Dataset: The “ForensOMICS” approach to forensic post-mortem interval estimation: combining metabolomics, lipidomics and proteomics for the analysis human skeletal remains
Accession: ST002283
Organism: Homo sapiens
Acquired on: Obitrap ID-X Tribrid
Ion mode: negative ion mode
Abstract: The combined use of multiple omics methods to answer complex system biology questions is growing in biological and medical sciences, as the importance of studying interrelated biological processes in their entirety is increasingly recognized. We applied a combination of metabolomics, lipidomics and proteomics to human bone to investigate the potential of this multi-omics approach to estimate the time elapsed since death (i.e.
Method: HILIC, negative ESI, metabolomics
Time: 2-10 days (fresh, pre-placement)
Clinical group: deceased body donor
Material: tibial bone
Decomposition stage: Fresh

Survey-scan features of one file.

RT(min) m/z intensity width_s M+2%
2.31 727.439 3.1e4 5 -
2.31 385.273 2.9e4 6 -
2.32 731.544 1.5e5 6 35
2.32 584.321 5.1e4 7 -
2.32 497.346 4.8e4 8 -
2.32 773.445 4.4e4 5 -
2.32 764.999 4.2e4 5 -
2.32 701.552 4.2e4 6 -
2.32 599.180 3.6e4 4 -
2.33 655.471 1.4e5 4 36
2.33 512.282 1.4e5 6 17
2.33 463.206 8.3e4 5 -
2.33 702.555 3.4e4 4 -
2.33 661.150 3.2e4 5 -
2.33 735.157 3.1e4 3 -
2.33 667.167 3.0e4 5 -
2.35 507.119 9.4e4 5 22
2.35 427.156 6.9e4 5 -
2.35 677.452 4.7e4 4 -
2.35 772.374 4.4e4 21 -
2.35 538.313 3.5e4 7 -
2.35 730.327 3.3e4 19 -
2.35 593.163 3.0e4 5 -
2.36 780.994 6.2e4 7 -
2.36 469.315 4.8e4 5 -
2.36 585.324 3.8e4 6 -
2.36 368.315 3.7e4 4 -
2.36 450.261 3.6e4 5 -
2.36 940.630 3.5e4 5 -
2.36 531.193 3.4e4 5 -
2.37 377.141 9.4e4 6 -
2.37 609.490 5.4e4 5 -
2.37 749.004 4.3e4 5 -
2.38 523.362 8.0e4 7 -
2.38 457.315 6.9e4 7 -
2.38 1049.002 6.4e4 6 -
2.38 391.251 5.3e4 5 -
2.39 455.335 3.1e4 7 -
2.40 669.456 1.1e5 6 -
2.40 769.411 6.0e4 6 -
2.40 815.402 5.2e4 5 -
2.40 553.125 3.3e4 3 -
2.40 723.576 2.9e4 7 -
2.41 718.415 1.5e5 6 -
2.41 733.134 1.1e5 6 -
2.41 744.290 1.0e5 6 -
2.41 394.331 9.5e4 8 -
2.41 657.136 9.2e4 5 36
2.41 812.277 7.4e4 5 -
2.41 653.004 6.0e4 4 -
2.41 480.307 5.9e4 5 -
2.41 735.132 5.5e4 6 -
2.41 592.291 5.2e4 5 -
2.41 740.436 4.7e4 5 -
2.41 530.300 3.7e4 4 -
2.41 598.287 3.7e4 5 -
2.41 660.279 3.3e4 7 -
2.41 738.273 3.1e4 4 -
2.41 684.338 3.0e4 11 -
2.42 880.265 3.9e4 5 -
2.42 670.286 3.5e4 4 -
2.44 494.068 7.3e4 4 -
2.44 799.001 6.3e4 4 -
2.44 702.319 6.1e4 6 -
2.44 543.337 4.4e4 6 -
2.44 695.471 4.0e4 8 -
2.44 682.257 3.2e4 9 -
2.45 493.068 1.3e5 6 -
2.45 369.157 1.3e5 54 -
2.45 416.282 9.7e4 23 -
2.45 443.347 9.2e4 5 -
2.45 731.439 8.8e4 20 -
2.45 734.135 7.2e4 7 -
2.45 452.311 6.9e4 7 -
2.45 379.320 6.4e4 5 -
2.45 494.150 6.2e4 21 -
2.45 959.657 4.8e4 3 -
2.45 675.387 4.4e4 28 -
2.45 713.472 4.3e4 11 -
2.45 506.331 3.6e4 3 -
2.45 689.392 3.4e4 24 -
2.45 798.562 3.2e4 3 -
2.45 495.065 3.2e4 4 -
2.45 551.379 3.1e4 5 -
2.45 421.103 3.1e4 5 -
2.46 361.273 1.0e5 9 -
2.46 916.630 9.6e4 5 -
2.46 683.421 9.2e4 20 -
2.46 637.150 8.4e4 5 -
2.46 643.168 6.5e4 5 -
2.46 773.125 4.6e4 3 -
2.46 355.259 3.8e4 8 -
2.46 361.162 3.7e4 7 -
2.46 1022.988 3.5e4 5 -
2.46 651.473 3.3e4 4 -
2.46 765.577 3.1e4 4 -
2.46 571.345 3.0e4 4 -
2.46 485.198 3.0e4 5 -
2.46 770.413 3.0e4 7 -
2.47 501.176 9.4e4 5 -
2.47 697.440 7.7e4 4 -
2.47 705.138 6.3e4 3 -
2.47 575.180 5.7e4 5 -
2.47 663.500 5.5e4 4 -
2.47 802.545 5.2e4 4 -
2.47 471.330 5.1e4 6 -
2.47 612.264 3.7e4 5 -
2.47 690.390 3.0e4 10 -
2.47 827.568 2.9e4 5 -
2.48 433.189 1.4e5 5 -
2.48 634.332 1.2e5 6 -
2.48 569.163 8.6e4 5 -
2.48 507.193 7.2e4 5 -
2.48 388.209 6.3e4 5 -
2.48 874.584 5.6e4 5 -
2.48 451.161 4.2e4 5 -
2.48 711.155 4.1e4 5 -
2.48 560.321 3.8e4 5 -
2.48 520.264 3.6e4 6 -
2.48 949.768 3.5e4 3 -
2.48 711.097 3.3e4 3 -
2.48 717.112 2.9e4 4 -
2.48 643.107 2.9e4 5 -
2.49 497.346 7.9e4 6 -
2.49 482.331 7.1e4 14 -
2.49 679.531 5.4e4 6 -
2.49 546.279 5.2e4 9 -
2.49 592.360 4.6e4 7 -
2.49 701.162 4.1e4 6 -
2.49 590.362 3.9e4 3 -
2.49 502.326 3.7e4 6 -
2.49 918.633 3.4e4 3 -
2.50 562.248 9.5e4 4 -
2.50 507.440 7.6e4 3 -
2.50 372.115 7.1e4 5 -
2.50 723.460 3.8e4 4 -
2.50 587.136 3.7e4 5 -
2.50 467.335 3.5e4 8 -
2.51 585.489 1.1e5 3 -
2.51 655.468 6.4e4 4 -
2.51 628.383 6.1e4 4 -
2.51 1009.586 5.8e4 6 -
2.51 889.507 4.8e4 6 -
2.51 371.246 4.2e4 5 -
2.51 421.128 4.0e4 5 -
2.51 361.124 3.5e4 14 -
2.51 410.259 3.4e4 2 -
2.52 429.172 8.2e4 5 -
2.52 828.565 3.6e4 6 -
2.52 697.487 2.9e4 6 -
2.53 422.326 1.4e5 6 -
2.53 468.342 5.5e4 5 -
2.53 411.268 5.2e4 14 -
2.53 459.204 5.0e4 3 -
2.53 606.322 4.9e4 17 -
2.53 418.306 4.6e4 6 -
2.53 553.034 4.4e4 4 -
2.53 595.179 4.2e4 4 -
2.53 577.394 4.0e4 7 -
2.53 650.367 3.8e4 23 -
2.53 614.266 3.7e4 9 -
2.53 496.336 3.3e4 8 -
2.53 537.200 3.2e4 14 -
2.54 409.255 1.3e5 5 -
2.54 583.471 1.2e5 3 -
2.54 439.282 1.2e5 12 38
2.54 641.374 1.2e5 20 -
2.54 733.560 1.1e5 5 -
2.54 483.326 9.0e4 14 -
2.54 365.224 8.3e4 4 -
2.54 465.221 8.2e4 5 -
2.54 485.346 7.8e4 6 -
2.54 533.456 6.9e4 4 -
2.54 422.111 6.5e4 14 -
2.54 447.310 5.9e4 6 -
2.54 379.351 4.3e4 8 -
2.54 403.250 4.3e4 6 -
2.54 778.506 4.2e4 6 -
2.54 669.184 4.0e4 4 -
2.54 477.243 3.6e4 5 -
2.54 629.387 3.6e4 4 -
2.54 663.166 3.5e4 4 -
2.54 397.330 3.4e4 5 -
2.54 353.304 2.9e4 2 -
2.55 437.238 5.2e4 5 -
2.55 427.161 5.1e4 6 -
2.55 409.290 4.6e4 10 -
2.55 475.155 4.5e4 8 -
2.55 469.350 3.8e4 6 -
2.55 737.170 3.4e4 4 -
2.55 737.540 3.3e4 3 -
2.55 807.426 2.9e4 16 -
2.56 600.374 9.8e4 15 -
2.56 805.621 8.7e4 16 30
2.56 375.255 7.3e4 12 -
2.56 688.389 5.7e4 18 -
2.56 395.290 5.7e4 5 -
2.56 631.470 5.5e4 4 -
2.56 480.341 5.4e4 5 -
2.56 473.253 5.2e4 4 -
